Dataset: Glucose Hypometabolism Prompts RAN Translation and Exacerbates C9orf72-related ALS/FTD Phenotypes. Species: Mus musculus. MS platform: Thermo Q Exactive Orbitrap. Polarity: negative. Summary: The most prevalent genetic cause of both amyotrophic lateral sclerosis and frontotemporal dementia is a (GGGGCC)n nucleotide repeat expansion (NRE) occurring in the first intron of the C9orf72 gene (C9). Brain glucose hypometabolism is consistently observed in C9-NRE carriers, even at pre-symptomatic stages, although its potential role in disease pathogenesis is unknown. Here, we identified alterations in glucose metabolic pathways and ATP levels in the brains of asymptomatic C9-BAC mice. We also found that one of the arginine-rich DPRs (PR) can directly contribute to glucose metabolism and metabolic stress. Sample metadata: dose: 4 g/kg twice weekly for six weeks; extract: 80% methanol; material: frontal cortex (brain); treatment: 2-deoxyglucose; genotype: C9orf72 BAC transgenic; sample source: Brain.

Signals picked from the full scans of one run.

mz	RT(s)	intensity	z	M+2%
283.034	386	5.5e4	-	-
119.031	386	3.7e4	-	-
397.005	386	3.2e4	-	-
170.833	387	9.7e4	-	-
321.019	387	8.9e4	-	-
168.836	387	6.8e4	-	-
172.830	387	5.4e4	-	-
207.063	388	4.1e4	-	-
310.053	391	4.2e4	-	-
115.015	391	3.9e4	-	-
381.009	391	3.6e4	-	-
247.057	391	3.0e4	-	-
246.981	392	3.3e4	-	-
220.065	392	3.3e4	-	-
253.093	394	2.4e5	1	-
132.982	394	5.9e4	-	-
193.072	395	3.3e4	-	-
164.063	395	3.2e4	-	-
129.030	395	3.0e4	-	-
125.900	395	2.9e4	-	-
256.996	395	2.7e4	-	-
187.109	396	7.2e4	-	-
181.009	396	4.8e4	-	-
164.016	396	2.9e4	-	-
246.075	397	1.7e5	1	-
162.023	397	1.5e5	-	-
135.066	397	5.5e4	-	-
351.132	397	4.2e4	-	-
352.105	397	3.5e4	-	-
260.059	397	3.1e4	-	-
116.043	397	2.8e4	-	-
119.030	397	2.8e4	-	-
147.045	399	1.4e5	-	-
159.030	399	5.4e4	-	-
195.087	399	3.6e4	-	-
404.064	399	3.3e4	-	-
338.037	399	3.0e4	-	-
259.130	399	2.9e4	-	-
174.992	400	2.0e5	-	-
158.046	400	1.9e5	-	-
384.060	400	8.9e4	-	-
338.088	400	6.1e4	-	-
366.050	400	4.3e4	-	-
213.017	400	3.7e4	-	-
322.061	400	3.3e4	-	-
149.057	401	3.6e5	-	-
326.147	401	1.1e5	-	-
119.046	401	9.9e4	-	-
356.098	401	7.5e4	-	-
220.061	401	3.9e4	-	-
199.042	401	3.1e4	-	-
112.999	402	2.7e5	-	-
197.045	402	1.0e5	-	-
221.089	402	9.9e4	-	-
296.617	402	6.3e4	-	-
224.064	402	5.5e4	-	-
164.077	402	3.8e4	-	-
137.987	404	5.0e4	-	-
119.031	404	4.2e4	-	-
141.011	404	3.0e4	-	-
226.012	405	2.8e5	-	-
223.020	405	8.8e4	-	-
252.088	405	3.0e4	-	-
201.088	405	3.0e4	-	-
147.946	406	6.4e4	-	-
396.130	406	4.6e4	-	-
262.129	407	1.1e5	-	-
125.900	407	6.1e4	-	-
222.077	407	3.0e4	-	-
158.118	409	2.5e5	1	-
202.108	409	1.4e5	1	-
114.936	409	1.3e5	-	-
130.082	409	9.4e4	-	-
218.140	409	4.8e4	-	-
187.061	409	3.9e4	-	-
373.195	409	3.5e4	-	-
304.104	409	3.4e4	-	-
227.015	409	2.7e4	-	-
143.057	410	3.2e5	-	-
299.006	410	9.5e4	-	-
264.108	410	7.5e4	-	-
240.063	410	4.6e4	-	-
344.132	410	4.2e4	-	-
322.114	410	4.1e4	-	-
267.082	410	3.5e4	-	-
377.106	410	3.2e4	-	-
466.226	410	3.2e4	-	-
226.075	410	2.8e4	-	-
212.090	411	7.8e4	-	-
288.076	411	3.5e4	-	-
149.944	411	3.3e4	-	-
111.009	412	3.8e5	-	-
228.000	412	1.5e5	-	-
190.014	413	2.7e5	-	-
393.131	413	1.5e5	-	-
130.082	413	1.0e5	-	-
163.018	413	7.7e4	-	-
552.192	413	3.0e4	-	-
141.012	413	2.7e4	-	-
471.170	415	4.3e5	1	-
